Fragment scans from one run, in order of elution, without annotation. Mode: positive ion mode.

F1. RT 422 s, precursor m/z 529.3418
above 50% of base peak: 529.3409 | 4-15%: 121.0706,133.0911,247.2155,526.3290,526.8306,527.3338 | below 4%: 89.0649,144.0815,166.0981,177.1198,291.2448,407.2176,451.2516

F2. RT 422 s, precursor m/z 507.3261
above 50% of base peak: 507.3256 | 15-50%: 504.3154,505.3141 | 4-15%: 121.0705,133.0923,504.8195 | below 4%: 89.0648,147.0867,149.1010,165.0987,177.1192,247.2147,291.2449,375.2185

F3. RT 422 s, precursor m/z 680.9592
above 50% of base peak: 365.1519 | 15-50%: 133.0922,247.2151,337.1198,366.1564 | 4-15%: 89.0645,121.0699,144.0834,166.0975,177.1207,188.1108,291.2459,338.1217,407.2215

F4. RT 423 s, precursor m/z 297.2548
above 50% of base peak: 183.1463 | 15-50%: 81.0746,95.0897,109.1056,169.1305,169.1660 | 4-15%: 93.0744,113.0658,121.1055,135.1228,141.1335,153.1329,184.1495,251.2478

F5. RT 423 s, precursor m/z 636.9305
above 50% of base peak: 133.0917,337.1182 | 15-50%: 89.0648,121.0697,144.0823,166.0973,177.1199,247.2158,291.2419,338.1231,407.2203,451.2468,633.4487,634.4510

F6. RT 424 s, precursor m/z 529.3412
above 50% of base peak: 529.3392 | 15-50%: 526.3293 | 4-15%: 121.0697,133.0922,233.0879,526.8320,527.3323 | below 4%: 89.0639,147.0864,177.1197,247.2166,451.2487,526.6683,526.9993

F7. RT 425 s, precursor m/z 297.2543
above 50% of base peak: 153.1335,183.1452 | 15-50%: 93.0746,95.0906,107.0900,109.1065,121.1071,135.1228,169.1283,169.1663,184.1504,251.2431 | 4-15%: 81.0749,83.0882

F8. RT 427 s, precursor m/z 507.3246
above 50% of base peak: 133.0909,504.3147,504.8142,505.3102 | 15-50%: 89.0648,121.0701,147.0829,166.0951,243.1225,251.0866,277.1006,333.2055,421.2362,451.2509

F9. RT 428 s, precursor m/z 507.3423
above 50% of base peak: 507.3456 | below 4%: 87.0484,89.0636,133.0896,177.1168,207.0557,243.1281,277.1021,381.2013,421.2346,483.3014,504.3164,504.8169,505.3247

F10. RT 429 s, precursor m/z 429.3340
above 50% of base peak: 429.3340 | below 4%: 251.0902,369.1853,371.1835,371.2229,406.2750,427.2724

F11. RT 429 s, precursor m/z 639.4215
above 50% of base peak: 639.4234 | 4-15%: 133.0898,636.4027 | below 4%: 89.0632,144.0840,177.1195,188.1130,291.2396,337.1153,341.2174,407.2177,495.2737,636.9003,637.4188

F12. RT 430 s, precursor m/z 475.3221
above 50% of base peak: 473.3613,475.3215 | 4-15%: 472.3110,472.8142 | below 4%: 133.0895,427.3405

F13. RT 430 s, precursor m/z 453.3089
above 50% of base peak: 453.3093 | 15-50%: 450.2979,450.8027 | 4-15%: 89.0633,133.0911,251.0646,251.0870,277.1049,451.3047 | below 4%: 71.0888,134.0938,306.1883,321.1303,353.2081

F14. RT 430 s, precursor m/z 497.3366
above 50% of base peak: 497.3363 | 15-50%: 494.3283 | 4-15%: 89.0627,494.8301,495.3193 | below 4%: 85.1039,124.0844,133.0921,177.1200,251.0872,261.1238,277.1057,371.2233,495.8331

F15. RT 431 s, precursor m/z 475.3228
above 50% of base peak: 473.3605,475.3216 | 15-50%: 472.3157,472.8125 | 4-15%: 133.0910 | below 4%: 89.0627,102.0718,177.1212,207.0611,450.3031

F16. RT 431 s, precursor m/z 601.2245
above 50% of base peak: 601.2251 | 15-50%: 381.1076 | 4-15%: 233.0867,479.1829 | below 4%: 89.0646,133.0912,177.1173,234.0900,261.1204,365.1497,382.1105,421.1420,480.1858,599.3773

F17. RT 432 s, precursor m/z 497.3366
above 50% of base peak: 497.3364 | 4-15%: 133.0915,494.3259,494.8282,495.3329 | below 4%: 80.0588,89.0638,124.0857,177.1166,233.0756,241.2259,251.0953,261.1255,451.2183

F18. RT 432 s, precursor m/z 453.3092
above 50% of base peak: 453.3076 | 15-50%: 450.2979,450.8002 | 4-15%: 133.0908,428.2895,451.3047 | below 4%: 85.1062,89.0641,149.0655,177.1205,207.0606,241.2228,251.0659,251.0835

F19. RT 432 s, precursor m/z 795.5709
above 50% of base peak: 795.5701 | below 4%: 793.5003,793.5511,794.0059

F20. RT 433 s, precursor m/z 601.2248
above 50% of base peak: 601.2252 | 15-50%: 233.0864,381.1070 | 4-15%: 382.1103,479.1853 | below 4%: 89.0635,133.0909,177.1175,234.0881,261.1176,365.1507,383.1152,480.1877,599.3795

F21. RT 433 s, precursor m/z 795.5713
above 50% of base peak: 795.5706 | below 4%: 792.4946,793.5057,793.5553

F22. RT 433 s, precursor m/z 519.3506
above 50% of base peak: 517.3872,519.3499 | 4-15%: 516.3406,516.8448 | below 4%: 89.0642,133.0913,188.1070,251.0887,449.1824

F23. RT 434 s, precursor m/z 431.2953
above 50% of base peak: 429.3342 | 15-50%: 428.2874,428.7863,431.2948 | 4-15%: 133.0902,251.0885 | below 4%: 89.0638,102.0712,207.0584,233.0787,406.7704,429.7844

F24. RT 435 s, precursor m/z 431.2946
above 50% of base peak: 429.3319 | 15-50%: 428.2826,428.7869,431.2926 | 4-15%: 133.0901,233.0777,251.0886 | below 4%: 85.1041,89.0634,227.1120,277.1079,406.2679,406.7684

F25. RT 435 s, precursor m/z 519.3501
above 50% of base peak: 519.3492 | 15-50%: 517.3868 | 4-15%: 89.0631,133.0909,516.3423,516.8429 | below 4%: 73.0326,85.1051,102.0689,177.1211,227.1200,251.0921,277.1089

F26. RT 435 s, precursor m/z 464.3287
above 50% of base peak: 464.3219 | 15-50%: 89.0649,133.0891,433.2111 | 4-15%: 71.0892,119.0935,177.1223,195.1283,283.1819,318.2210,337.1699,439.2781,451.2162,461.2942

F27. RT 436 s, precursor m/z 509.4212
above 50% of base peak: 507.3436 | 15-50%: 89.0630,133.0897,177.1177 | 4-15%: 85.1062,221.1421,289.1682 | below 4%: 71.0898,251.0871,283.1840,327.2098,340.2318,483.8031,507.2383

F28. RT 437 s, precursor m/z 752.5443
above 50% of base peak: 752.5435 | below 4%: 749.5290

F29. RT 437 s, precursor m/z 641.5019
above 50% of base peak: 89.0628,133.0902,639.4221 | 15-50%: 177.1173,639.9013 | 4-15%: 71.0894,85.1057,113.1352,117.0961,134.0946,221.1429,340.2288,362.2453,638.4266

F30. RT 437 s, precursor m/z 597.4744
above 50% of base peak: 133.0900,595.3964 | 15-50%: 89.0625,177.1174,233.0843,381.1060,479.1770,595.8737 | 4-15%: 71.0902,85.1047,99.1199,113.1368,221.1446,415.2644

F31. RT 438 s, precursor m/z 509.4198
above 50% of base peak: 89.0627,133.0913,507.3443 | 15-50%: 177.1167,333.1981 | 4-15%: 71.0893,85.1040,90.0672,166.0953,221.1479,327.2082,377.2204,419.2335,483.8061

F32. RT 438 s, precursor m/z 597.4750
above 50% of base peak: 89.0632,133.0901,595.3970 | 15-50%: 177.1168,233.0848,381.1079 | 4-15%: 85.1050,117.0942,127.1534,134.0937,178.1214,271.2733,479.1804,595.8781

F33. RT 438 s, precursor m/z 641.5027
above 50% of base peak: 133.0903,177.1172 | 15-50%: 89.0626,639.4141,639.9018 | 4-15%: 85.1050,117.0973,134.0929,183.2161,221.1422,227.2433,406.2726,459.2961,638.4315

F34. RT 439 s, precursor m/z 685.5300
above 50% of base peak: 133.0903,177.1182 | 15-50%: 89.0629,682.4182,683.4426 | 4-15%: 85.1047,87.0475,113.1353,131.0763,134.0923,221.1452,315.2992,355.2877,636.4299

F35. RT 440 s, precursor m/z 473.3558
above 50% of base peak: 473.3592 | below 4%: 89.0633,133.0885,177.1184,207.0652,233.0827,251.0907,318.2177,450.3001,471.3484

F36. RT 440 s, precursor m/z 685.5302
above 50% of base peak: 133.0902,177.1168 | 15-50%: 89.0632,355.2914,682.4624,683.4346 | 4-15%: 71.0912,134.0937,178.1215,221.1439,682.3950,682.9208,683.9340,685.5293

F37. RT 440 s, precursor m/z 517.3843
above 50% of base peak: 517.3865 | below 4%: 89.0640,133.0897,135.1205,161.1368,177.1177,277.1027,494.3226,514.8327,515.3658

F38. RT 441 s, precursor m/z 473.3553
above 50% of base peak: 473.3590 | below 4%: 89.0618,133.0912,166.0954,177.1045,233.0743,251.0867,277.1022,289.1663,296.2000,318.2143,333.1981,450.3003,471.3146

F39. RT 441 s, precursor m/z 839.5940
above 50% of base peak: 839.5943 | below 4%: 837.5774

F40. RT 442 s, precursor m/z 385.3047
above 50% of base peak: 385.3040 | 4-15%: 233.0758,251.0872 | below 4%: 161.0691,174.0793,183.0775,196.0900,207.0590,225.0711,252.0914,271.1376,277.1031,321.1325,362.2413

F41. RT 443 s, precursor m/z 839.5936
above 50% of base peak: 839.5941 | below 4%: 133.0893,501.2713,836.6426,837.5772

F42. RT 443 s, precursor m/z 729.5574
above 50% of base peak: 133.0899,177.1178 | 15-50%: 89.0635 | 4-15%: 85.1058,117.0953,127.1531,134.0947,141.1663,221.1452,271.2722,315.2953,663.4857,726.4902,727.4794

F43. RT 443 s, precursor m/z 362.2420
above 50% of base peak: 362.2424 | 15-50%: 251.0865,340.2259 | 4-15%: 183.0837,189.0512,207.0594,233.0769,249.1251,252.0923,271.1411,277.1034,321.1326 | below 4%: 105.0393,205.0965

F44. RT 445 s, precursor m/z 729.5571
above 50% of base peak: 133.0897,177.1167 | 15-50%: 89.0634 | 4-15%: 85.1033,87.0495,113.1354,127.1529,183.2152,221.1427,271.2725,663.4802,680.4537,726.4729,727.4545

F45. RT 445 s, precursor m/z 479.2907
above 50% of base peak: 219.0121 | 15-50%: 133.0897,137.0036,191.0170 | 4-15%: 89.0628,201.0010,220.0161,237.0239,275.0753,283.1814,293.0880,349.1490,476.3241,477.3331

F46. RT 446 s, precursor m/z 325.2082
above 50% of base peak: 325.2091 | 4-15%: 105.0409,179.0029,215.0307,249.0507,269.1460,295.0786

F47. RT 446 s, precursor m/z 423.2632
above 50% of base peak: 180.9949 | 15-50%: 152.9994,162.9838,199.0061 | 4-15%: 134.9879,181.9982,237.0595

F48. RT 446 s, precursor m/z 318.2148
above 50% of base peak: 318.2155 | 15-50%: 149.0641,150.0669,183.0853,207.0594,251.0870,277.1021 | 4-15%: 105.0368,106.0404,161.0703,189.0491,227.1128,233.0743,296.2017

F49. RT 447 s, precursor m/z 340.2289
above 50% of base peak: 340.2285 | 15-50%: 105.0374,163.0809,207.0592,251.0870,277.1036,280.2726,298.2823,321.1291 | 4-15%: 142.1633,163.0316,181.0437,233.0790,299.2869

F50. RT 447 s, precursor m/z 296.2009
above 50% of base peak: 296.2010 | 15-50%: 161.0692,163.0325,183.0829,205.0956,207.0607,251.0878,277.1047 | 4-15%: 126.0458,145.0248,181.0433,189.0480,225.0712,233.0731

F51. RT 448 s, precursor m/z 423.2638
above 50% of base peak: 180.9949 | 15-50%: 152.9993,162.9840,199.0060 | 4-15%: 134.9881,181.9983,237.0596

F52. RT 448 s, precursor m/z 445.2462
above 50% of base peak: 443.3478 | 4-15%: 389.1819,445.2462 | below 4%: 179.0733,259.0416,315.1059,333.1174

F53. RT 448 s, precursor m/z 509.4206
above 50% of base peak: 89.0633,133.0902,296.2022 | 15-50%: 177.1175,296.7027,441.1693,507.3260 | 4-15%: 85.1056,183.2162,283.1817,327.2112,367.0961,385.1079,397.1833

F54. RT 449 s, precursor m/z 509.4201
above 50% of base peak: 89.0628,133.0900,296.2015 | 15-50%: 85.1043,177.1189,296.7021,507.3232 | 4-15%: 71.0891,134.0916,183.2166,239.1548,283.1813,327.2118,441.1699

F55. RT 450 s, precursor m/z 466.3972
above 50% of base peak: 89.0626,133.0895,180.9949 | 15-50%: 85.1046,152.9989,177.1185,199.0059,252.1736,283.1843 | 4-15%: 71.0891,151.1019,162.9839,237.0593,239.1571

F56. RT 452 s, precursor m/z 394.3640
above 50% of base peak: 89.0628,133.0901,195.1293 | 15-50%: 85.1045,149.0675,151.1002,377.3321

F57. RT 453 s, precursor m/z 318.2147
above 50% of base peak: 318.2150 | 15-50%: 149.0639,150.0665,207.0592,233.0754,251.0858,277.1031 | 4-15%: 105.0386,106.0408,161.0674,163.0314,181.0437,227.1102,296.1974

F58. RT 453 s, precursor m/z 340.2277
above 50% of base peak: 105.0375,340.2296 | 15-50%: 163.0790,207.0599,251.0862,277.1013,298.2833 | 4-15%: 161.0697,225.0706,233.0760,249.1227,280.2690,318.2159,321.1307

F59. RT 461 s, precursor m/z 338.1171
above 50% of base peak: 338.1186 | 15-50%: 161.0635,205.0927,227.1113,251.0857

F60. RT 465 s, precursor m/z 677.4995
above 50% of base peak: 677.4978 | 15-50%: 337.1133,365.1462 | 4-15%: 366.1486 | below 4%: 338.1188,675.4717

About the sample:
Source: Homo sapiens
MS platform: maXis
Preparation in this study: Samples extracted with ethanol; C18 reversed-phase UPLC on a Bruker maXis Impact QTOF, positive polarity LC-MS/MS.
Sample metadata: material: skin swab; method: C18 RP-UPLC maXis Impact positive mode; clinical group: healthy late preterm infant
